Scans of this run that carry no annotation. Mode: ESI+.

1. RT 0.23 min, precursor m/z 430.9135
```text
185.043 <160>
203.053 <500>
204.058 <31>
267.045 <70>
365.106 <999>
366.110 <98>
```

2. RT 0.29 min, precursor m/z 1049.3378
```text
362.097 <111>
365.106 <999>
366.109 <134>
367.111 <27>
533.154 <38>
```

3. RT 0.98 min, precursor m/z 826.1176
```text
188.071 <288>
189.074 <50>
203.056 <40>
205.099 <102>
622.029 <999>
623.034 <124>
644.016 <44>
```

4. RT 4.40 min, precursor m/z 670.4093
```text
188.165 <139>
205.086 <554>
206.090 <86>
262.145 <117>
333.218 <294>
334.222 <70>
448.318 <117>
537.297 <130>
622.026 <172>
670.404 <999>
```

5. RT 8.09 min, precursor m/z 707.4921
```text
184.074 <36>
291.231 <37>
707.490 <999>
```

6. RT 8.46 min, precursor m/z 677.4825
```text
184.076 <132>
677.481 <999>
```

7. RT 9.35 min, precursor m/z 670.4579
```text
667.411 <68>
670.458 <999>
```

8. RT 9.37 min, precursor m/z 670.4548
```text
283.268 <54>
667.409 <54>
668.414 <50>
670.455 <999>
```

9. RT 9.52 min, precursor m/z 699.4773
```text
184.081 <28>
365.113 <32>
699.480 <999>
```

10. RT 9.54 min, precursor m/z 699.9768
```text
698.465 <45>
699.978 <999>
```

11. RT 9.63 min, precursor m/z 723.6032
```text
723.502 <53>
723.603 <999>
```

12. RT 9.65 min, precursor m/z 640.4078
```text
87.043 <39>
617.411 <78>
617.906 <37>
640.408 <999>
```

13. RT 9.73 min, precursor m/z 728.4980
```text
186.125 <19>
728.498 <999>
```

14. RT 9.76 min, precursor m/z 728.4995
```text
184.072 <14>
389.245 <15>
447.295 <15>
621.414 <22>
728.499 <999>
```

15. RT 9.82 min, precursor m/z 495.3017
```text
493.228 <51>
495.300 <999>
```

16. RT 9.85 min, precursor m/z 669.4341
```text
311.300 <49>
646.417 <42>
646.940 <45>
647.434 <40>
667.401 <139>
669.431 <999>
```

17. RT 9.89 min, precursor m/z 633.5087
```text
183.173 <90>
383.323 <59>
411.350 <136>
433.328 <150>
439.380 <118>
461.364 <47>
633.505 <999>
```

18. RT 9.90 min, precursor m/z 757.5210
```text
125.001 <21>
184.074 <999>
185.077 <38>
755.453 <26>
757.520 <336>
```

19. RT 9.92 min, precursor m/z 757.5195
```text
125.000 <22>
184.074 <999>
185.077 <45>
755.461 <22>
757.519 <503>
```

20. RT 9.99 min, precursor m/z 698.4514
```text
87.043 <28>
633.509 <39>
675.446 <42>
675.951 <47>
676.485 <19>
676.952 <20>
698.451 <999>
```

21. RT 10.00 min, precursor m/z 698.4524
```text
401.351 <20>
633.506 <25>
675.450 <77>
675.954 <40>
676.455 <31>
676.957 <24>
698.453 <999>
```

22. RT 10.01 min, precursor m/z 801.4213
```text
184.072 <148>
383.313 <28>
411.346 <53>
439.382 <24>
461.367 <26>
633.508 <999>
634.513 <358>
635.517 <93>
745.455 <26>
799.481 <92>
```

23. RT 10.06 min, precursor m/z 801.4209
```text
184.073 <109>
383.316 <27>
411.346 <66>
433.326 <41>
439.378 <49>
461.351 <24>
633.509 <999>
634.511 <361>
635.510 <97>
799.486 <68>
```

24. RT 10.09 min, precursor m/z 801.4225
```text
184.076 <120>
195.090 <30>
411.356 <112>
433.331 <65>
439.378 <61>
461.366 <60>
633.509 <999>
634.510 <382>
635.516 <108>
799.486 <96>
```

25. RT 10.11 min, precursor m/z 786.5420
```text
184.074 <999>
185.075 <66>
783.573 <25>
786.543 <673>
```

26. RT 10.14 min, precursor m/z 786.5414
```text
124.998 <19>
184.074 <886>
185.076 <71>
505.339 <23>
786.541 <999>
```

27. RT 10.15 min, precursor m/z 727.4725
```text
203.131 <18>
359.199 <13>
411.346 <24>
417.250 <15>
467.419 <13>
649.450 <14>
704.462 <47>
704.982 <26>
705.473 <26>
727.472 <999>
```

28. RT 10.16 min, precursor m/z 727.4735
```text
87.046 <24>
411.343 <23>
439.383 <20>
467.408 <21>
533.326 <23>
704.466 <51>
704.980 <32>
705.479 <27>
725.484 <23>
727.473 <999>
```

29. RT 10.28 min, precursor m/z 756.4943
```text
184.074 <418>
203.128 <28>
313.274 <41>
335.257 <32>
468.415 <23>
591.368 <23>
733.482 <26>
733.994 <39>
734.500 <25>
756.494 <999>
```

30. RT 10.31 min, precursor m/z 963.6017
```text
337.274 <27>
338.273 <16>
383.322 <23>
411.349 <35>
467.404 <17>
683.370 <36>
960.634 <22>
963.603 <999>
```

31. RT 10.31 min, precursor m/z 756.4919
```text
184.074 <248>
200.123 <26>
411.345 <27>
412.353 <25>
475.286 <35>
476.289 <29>
633.506 <24>
733.497 <27>
733.998 <41>
756.494 <999>
```

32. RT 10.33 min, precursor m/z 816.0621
```text
184.073 <107>
185.076 <12>
389.251 <19>
447.297 <19>
563.376 <16>
621.426 <19>
679.458 <15>
813.619 <14>
814.546 <68>
816.064 <999>
```

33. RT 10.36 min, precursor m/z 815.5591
```text
157.106 <12>
184.074 <65>
186.123 <18>
215.146 <14>
389.254 <14>
447.304 <17>
505.340 <19>
563.375 <25>
621.414 <15>
815.561 <999>
```

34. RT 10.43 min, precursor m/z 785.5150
```text
173.080 <29>
184.041 <29>
184.074 <999>
185.075 <80>
533.321 <28>
591.374 <20>
762.511 <43>
763.017 <23>
783.577 <26>
785.514 <892>
```

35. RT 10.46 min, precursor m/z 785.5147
```text
184.073 <589>
185.077 <34>
417.247 <30>
475.289 <26>
591.373 <22>
649.413 <20>
762.510 <38>
763.012 <36>
782.571 <21>
785.514 <999>
```

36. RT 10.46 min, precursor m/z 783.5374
```text
87.045 <36>
184.074 <999>
185.080 <37>
229.146 <32>
475.290 <57>
533.330 <47>
591.369 <46>
707.455 <32>
762.507 <48>
763.015 <72>
```

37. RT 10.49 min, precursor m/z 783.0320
```text
184.074 <999>
185.075 <37>
417.242 <31>
467.405 <40>
475.287 <28>
537.456 <43>
641.591 <29>
707.470 <30>
762.509 <59>
763.012 <32>
```

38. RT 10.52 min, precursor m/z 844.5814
```text
389.250 <16>
447.301 <13>
563.375 <17>
621.414 <16>
633.511 <20>
737.506 <11>
844.582 <999>
```

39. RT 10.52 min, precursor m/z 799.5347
```text
184.073 <45>
383.314 <50>
433.330 <29>
467.413 <31>
519.294 <29>
633.508 <999>
634.509 <310>
635.513 <46>
659.517 <27>
799.533 <348>
```

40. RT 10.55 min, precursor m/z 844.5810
```text
117.092 <12>
186.125 <20>
331.202 <13>
447.295 <22>
505.334 <14>
563.381 <11>
621.416 <12>
633.513 <10>
679.469 <11>
844.582 <999>
```

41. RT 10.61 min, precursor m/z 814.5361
```text
117.088 <20>
184.074 <136>
229.145 <21>
417.245 <20>
475.290 <23>
633.507 <15>
649.416 <17>
791.541 <32>
792.036 <22>
814.536 <999>
```

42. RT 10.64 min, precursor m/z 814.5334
```text
87.047 <19>
184.074 <65>
229.145 <19>
417.245 <29>
475.289 <21>
533.327 <18>
591.376 <33>
791.531 <29>
812.612 <16>
814.536 <999>
```

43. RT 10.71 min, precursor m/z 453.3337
```text
187.038 <999>
453.332 <139>
```

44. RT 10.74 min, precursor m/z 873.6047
```text
186.122 <25>
389.257 <18>
447.291 <33>
448.303 <13>
563.379 <17>
621.416 <13>
659.516 <13>
679.472 <14>
737.499 <15>
873.603 <999>
```

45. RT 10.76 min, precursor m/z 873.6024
```text
157.102 <14>
157.121 <12>
447.290 <15>
563.382 <12>
621.422 <18>
679.460 <28>
737.504 <13>
795.557 <12>
853.581 <12>
873.604 <999>
```

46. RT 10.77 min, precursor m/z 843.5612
```text
200.120 <18>
417.245 <21>
475.292 <26>
533.330 <27>
534.334 <18>
591.382 <18>
649.422 <32>
765.500 <25>
841.581 <21>
843.556 <999>
```

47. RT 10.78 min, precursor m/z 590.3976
```text
310.313 <92>
327.335 <46>
587.550 <81>
588.552 <87>
590.399 <999>
```

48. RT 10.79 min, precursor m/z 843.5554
```text
200.122 <16>
417.240 <21>
475.294 <27>
533.328 <29>
685.545 <17>
707.453 <24>
765.495 <17>
821.062 <21>
841.593 <16>
843.556 <999>
```

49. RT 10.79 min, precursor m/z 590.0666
```text
310.311 <127>
365.109 <49>
447.292 <38>
559.017 <42>
587.549 <100>
590.066 <999>
```

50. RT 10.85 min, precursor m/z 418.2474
```text
107.088 <58>
135.082 <55>
150.069 <152>
151.076 <999>
152.078 <77>
177.092 <90>
191.108 <169>
416.362 <184>
```

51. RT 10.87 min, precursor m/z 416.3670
```text
123.080 <40>
135.080 <26>
150.068 <227>
151.076 <999>
152.080 <138>
165.092 <41>
177.091 <103>
191.106 <214>
205.122 <48>
416.366 <355>
```

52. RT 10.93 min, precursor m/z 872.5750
```text
87.048 <31>
475.282 <18>
476.294 <18>
591.371 <25>
649.406 <18>
766.521 <20>
850.073 <24>
870.098 <22>
870.602 <26>
872.577 <999>
```

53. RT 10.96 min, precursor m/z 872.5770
```text
87.047 <22>
417.246 <20>
533.335 <24>
591.369 <27>
649.415 <21>
707.459 <19>
765.504 <22>
849.577 <18>
870.101 <21>
872.577 <999>
```

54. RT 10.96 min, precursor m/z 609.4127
```text
280.265 <33>
310.311 <41>
447.311 <25>
607.328 <26>
607.420 <25>
607.531 <75>
609.414 <999>
```

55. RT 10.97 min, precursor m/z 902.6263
```text
117.090 <24>
175.131 <21>
389.256 <25>
447.297 <20>
505.344 <17>
563.388 <21>
621.417 <22>
679.460 <32>
900.153 <17>
902.624 <999>
```

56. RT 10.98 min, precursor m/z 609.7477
```text
310.310 <23>
409.256 <21>
438.287 <31>
447.280 <26>
563.379 <20>
563.547 <20>
607.522 <26>
609.747 <999>
```

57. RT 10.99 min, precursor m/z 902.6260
```text
175.135 <14>
215.148 <17>
389.254 <24>
447.303 <23>
503.335 <15>
621.417 <19>
622.428 <16>
679.475 <22>
737.508 <20>
902.623 <999>
```

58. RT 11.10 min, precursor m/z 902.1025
```text
417.244 <24>
475.294 <22>
533.323 <36>
591.363 <25>
649.411 <23>
707.446 <25>
881.586 <25>
899.119 <21>
899.632 <42>
902.099 <999>
```

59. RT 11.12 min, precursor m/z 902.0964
```text
87.046 <31>
157.124 <16>
417.252 <23>
533.325 <25>
591.375 <32>
649.418 <35>
707.471 <17>
765.497 <27>
900.583 <20>
902.099 <999>
```

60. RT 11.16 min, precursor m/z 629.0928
```text
380.247 <51>
389.240 <32>
447.295 <36>
563.380 <32>
629.094 <999>
```

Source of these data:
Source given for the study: food metagenome
Mass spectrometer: maXis
Preparation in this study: Samples extracted in ethanol following FoodOmics protocols; C18 reversed-phase UHPLC with Bruker maXis Impact QTOF, positive polarity, LC-MS and LC-MS/MS.
Method: C18 RP-UHPLC, maXis Impact QTOF, positive mode
Treatment: raw
Extract: ethanol
Material: beet
Dataset: Qiime2 Metabolomics Plugin - Tutorial - Categorical Data
